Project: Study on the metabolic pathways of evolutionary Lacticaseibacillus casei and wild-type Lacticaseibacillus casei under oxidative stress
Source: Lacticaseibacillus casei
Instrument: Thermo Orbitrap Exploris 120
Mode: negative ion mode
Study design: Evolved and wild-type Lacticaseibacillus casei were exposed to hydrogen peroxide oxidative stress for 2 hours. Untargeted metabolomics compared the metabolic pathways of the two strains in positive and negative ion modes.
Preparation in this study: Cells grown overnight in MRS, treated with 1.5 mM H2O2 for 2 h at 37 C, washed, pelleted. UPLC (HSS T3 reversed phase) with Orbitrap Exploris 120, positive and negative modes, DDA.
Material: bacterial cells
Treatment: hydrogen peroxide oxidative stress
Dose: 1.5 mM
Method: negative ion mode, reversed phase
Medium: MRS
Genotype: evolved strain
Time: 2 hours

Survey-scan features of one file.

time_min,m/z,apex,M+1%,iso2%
3.22,560.2388,5.0e5,59,-
3.22,445.1947,4.6e5,-,-
3.22,693.3221,1.4e6,34,-
3.22,598.2844,7.2e5,-,-
3.22,735.2250,6.7e5,34,-
3.22,540.7766,5.3e5,-,-
3.22,223.0362,4.3e5,-,-
3.22,229.1558,1.5e6,14,-
3.22,261.0881,1.3e6,-,-
3.22,343.1986,1.1e6,-,-
3.22,385.1730,1.0e6,-,-
3.22,372.2139,9.7e5,-,-
3.22,527.2468,8.1e5,-,-
3.22,729.3439,6.0e5,39,-
3.22,601.3023,5.5e5,-,-
3.22,397.2457,5.4e5,-,-
3.22,483.2569,5.2e5,-,-
3.22,596.2720,4.8e5,49,-
3.22,712.3068,4.7e5,66,-
3.23,691.2352,3.1e6,30,8
3.23,456.2465,2.4e6,22,-
3.23,279.0988,2.4e6,15,-
3.23,474.2211,1.3e6,-,-
3.23,415.2199,7.9e5,-,-
3.23,691.3058,7.6e5,39,-
3.23,274.1199,7.3e5,-,-
3.23,443.1933,7.3e5,-,-
3.23,201.1245,6.6e5,-,-
3.23,550.2501,6.4e5,51,-
3.23,600.2998,6.0e5,-,-
3.23,431.2147,5.5e5,-,-
3.23,612.2637,5.0e5,-,-
3.23,553.2631,4.5e5,-,-
3.23,393.1892,4.3e5,-,-
3.23,356.1463,2.9e6,16,-
3.23,454.2307,1.0e6,21,-
3.23,556.2743,5.9e5,-,-
3.23,677.3635,4.6e5,-,-
3.24,884.4018,2.6e6,47,-
3.24,369.2144,2.3e6,20,-
3.24,633.2903,2.3e6,37,11
3.24,509.2732,2.2e6,29,-
3.24,778.3450,9.2e5,38,21
3.24,614.3519,6.4e5,-,-
3.24,754.3767,5.7e5,-,-
3.24,557.2585,5.5e5,-,-
3.24,459.2100,5.4e5,-,-
3.24,537.1873,4.2e5,-,-
3.24,355.1987,2.5e6,20,-
3.24,608.2247,1.6e6,25,-
3.24,246.1348,1.1e6,14,-
3.24,495.2229,8.9e5,19,-
3.24,802.8655,4.5e5,78,-
3.25,569.2944,3.2e6,33,6
3.25,552.2314,8.3e5,39,-
3.25,314.1725,6.5e5,-,-
3.25,679.3425,6.4e5,-,-
3.25,553.2999,5.7e5,-,-
3.25,866.3747,4.5e5,132,-
3.25,804.3639,4.4e5,-,-
3.25,475.2235,3.2e6,22,-
3.25,222.0773,2.5e6,13,-
3.25,158.0824,2.0e6,-,-
3.25,284.1618,2.0e6,15,-
3.25,156.1031,7.9e5,-,-
3.25,209.0456,7.7e5,-,-
3.25,809.8782,7.0e5,87,-
3.25,344.2190,4.7e5,-,-
3.25,320.1618,4.2e5,-,-
3.26,350.1358,1.1e6,-,-
3.26,812.3816,1.1e6,36,-
3.26,284.1254,9.3e5,-,-
3.26,407.1570,8.8e5,-,-
3.26,656.3632,5.2e5,35,-
3.26,437.1791,5.0e5,-,-
3.26,901.9069,4.6e5,-,-
3.26,772.3488,3.7e6,46,17
3.26,457.1945,8.8e5,18,-
3.26,380.1464,5.8e5,-,-
3.26,509.2383,5.1e5,-,-
3.27,663.3005,1.7e6,30,-
3.27,364.1282,1.5e6,16,30
3.27,844.8655,1.3e6,44,-
3.27,934.4659,7.5e5,57,-
3.27,751.3280,7.1e5,55,-
3.27,292.1306,6.1e5,-,-
3.27,293.1508,4.3e5,-,-
3.27,640.2956,3.5e6,33,-
3.27,369.1780,1.7e6,17,-
3.27,638.2797,1.4e6,74,-
3.27,596.3053,1.3e6,36,-
3.27,336.1203,1.2e6,16,-
3.27,499.2163,9.7e5,24,-
3.27,413.2043,7.5e5,-,-
3.27,585.2531,7.3e5,27,-
3.27,864.4606,6.8e5,39,-
3.27,780.8525,6.5e5,78,-
3.27,501.1840,5.0e5,-,-
3.27,74.7046,4.8e5,-,-
3.27,71.3683,4.4e5,-,-
